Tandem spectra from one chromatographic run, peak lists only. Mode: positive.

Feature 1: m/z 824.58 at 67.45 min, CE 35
405.92:52
651.31:36
760.53:38
773.36:52
779.58:49
792.79:91
796.07:40
799.69:99
810.66:100
811.78:76

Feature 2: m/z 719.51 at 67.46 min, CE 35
405.79:7
406.44:10
694.38:8
696.60:13
698.22:11
705.57:15
706.50:11
707.52:100
709.08:56
709.89:16

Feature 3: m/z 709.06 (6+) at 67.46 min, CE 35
781.23:34
795.70:65
798.40:30
801.82:47
976.60:43
1926.69:54
1940.13:38
1961.04:55
1977.78:100
1978.79:100

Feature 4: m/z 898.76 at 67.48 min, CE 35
794.18:34
807.20:26
810.48:49
811.48:25
816.22:31
824.49:24
851.80:26
860.08:28
860.79:31
881.04:100

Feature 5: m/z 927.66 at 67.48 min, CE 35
811.59:33
818.84:33
839.88:42
874.74:47
880.18:93
881.12:37
902.33:40
903.44:35
908.53:100
911.40:47

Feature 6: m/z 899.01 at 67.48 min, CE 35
810.65:84
811.57:43
821.02:46
830.96:46
863.18:58
864.23:40
874.82:100
880.83:53
883.01:59
886.85:51

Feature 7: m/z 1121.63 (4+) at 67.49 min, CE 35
1801.09:22
1909.24:14
1934.56:79
1971.18:25
1973.85:100
1978.15:19
1981.89:13
1990.46:21
1996.80:19
1998.51:22

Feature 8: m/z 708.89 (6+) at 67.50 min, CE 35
781.49:50
795.24:40
795.98:35
798.53:27
801.64:42
976.48:31
1943.82:44
1989.07:100
1990.55:64
1995.30:83

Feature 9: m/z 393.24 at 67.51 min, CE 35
227.99:5
234.02:13
261.98:100
375.12:7

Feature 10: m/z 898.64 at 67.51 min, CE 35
810.60:50
811.80:23
815.52:22
830.74:36
836.24:27
861.95:38
864.94:45
875.05:28
881.90:22
882.98:100

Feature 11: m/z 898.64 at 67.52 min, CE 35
810.58:100
811.69:51
859.27:37
862.10:61
874.04:51
874.83:43
878.87:40
880.83:34
881.52:46
883.21:35

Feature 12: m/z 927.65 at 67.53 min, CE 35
790.25:47
810.62:38
818.93:58
880.31:100
881.28:40
890.75:38
902.82:36
908.30:43
909.45:36
913.82:58

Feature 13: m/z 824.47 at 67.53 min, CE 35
734.52:45
745.93:39
777.10:30
778.12:30
794.73:32
805.33:62
808.76:25
809.55:73
810.46:100
811.50:77

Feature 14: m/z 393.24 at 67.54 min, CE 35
228.02:7
234.07:9
262.02:100
375.03:6

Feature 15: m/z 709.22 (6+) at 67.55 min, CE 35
684.10:34
692.15:39
781.14:68
781.79:38
801.58:49
1963.34:75
1991.15:49
1992.64:60
1994.84:100
1996.86:53

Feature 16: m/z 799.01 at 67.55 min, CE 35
734.26:61
746.46:62
761.34:43
764.73:55
774.95:45
781.80:85
783.61:88
784.98:65
786.76:100
788.63:42

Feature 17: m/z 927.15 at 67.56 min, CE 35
788.67:35
810.55:80
856.88:42
869.25:45
873.71:34
880.30:52
890.48:42
902.78:100
908.79:79
913.44:67

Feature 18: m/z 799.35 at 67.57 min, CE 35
405.98:60
755.46:47
769.41:44
771.36:100
778.05:81
779.56:75
780.90:51
783.79:50
784.73:63
788.62:43

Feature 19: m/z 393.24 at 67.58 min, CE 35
166.05:3
228.06:8
234.12:12
262.01:100
375.21:8

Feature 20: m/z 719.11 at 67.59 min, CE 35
405.98:14
550.24:14
694.73:15
696.77:28
698.41:12
704.73:32
705.66:33
706.69:19
707.43:100
709.21:100

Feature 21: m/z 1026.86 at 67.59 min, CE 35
810.50:61
857.46:100
960.50:60
961.14:59
985.46:75
994.13:64
1001.47:81
1008.67:56
1009.34:72
1015.57:65

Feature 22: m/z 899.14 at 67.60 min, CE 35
810.39:100
811.56:31
830.76:21
835.30:30
861.93:21
862.79:20
864.65:42
881.01:22
882.97:35
884.07:23

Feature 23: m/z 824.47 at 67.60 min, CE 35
760.05:17
786.52:20
790.16:25
793.17:49
795.20:39
799.79:39
804.51:22
810.43:100
811.33:74
814.35:23

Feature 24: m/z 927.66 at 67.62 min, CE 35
810.50:46
818.65:54
880.49:100
882.86:26
891.98:22
892.93:25
899.73:22
903.23:56
908.89:84
910.10:27

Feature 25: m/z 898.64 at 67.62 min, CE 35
805.47:28
810.43:100
811.60:34
831.13:30
846.12:31
860.47:30
861.71:55
864.74:75
881.34:63
882.65:35

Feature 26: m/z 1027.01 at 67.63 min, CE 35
810.55:34
923.62:46
945.61:61
962.64:39
971.44:31
981.85:35
988.39:26
1001.68:55
1006.05:35
1008.65:100

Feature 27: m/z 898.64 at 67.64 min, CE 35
770.21:32
810.61:100
811.55:44
835.31:46
837.09:36
857.86:37
863.30:38
864.50:71
865.36:32
883.16:47

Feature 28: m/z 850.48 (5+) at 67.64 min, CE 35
761.73:23
882.79:20
920.17:21
941.35:25
952.13:25
976.52:100
1001.41:96
1970.60:23
1988.47:21
1994.03:21

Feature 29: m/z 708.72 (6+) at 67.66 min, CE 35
692.55:25
776.24:28
781.23:64
782.05:20
795.78:100
798.36:32
801.55:44
951.75:27
976.67:53
1993.79:28

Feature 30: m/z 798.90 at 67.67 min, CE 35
739.71:77
763.97:71
767.09:100
768.87:73
769.64:56
778.35:45
780.56:39
781.58:49
783.89:53
788.17:62

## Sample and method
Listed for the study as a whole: food metagenome, blank sample
Mass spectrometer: LTQ-FT (Thermo Fisher Scientific)
Sample: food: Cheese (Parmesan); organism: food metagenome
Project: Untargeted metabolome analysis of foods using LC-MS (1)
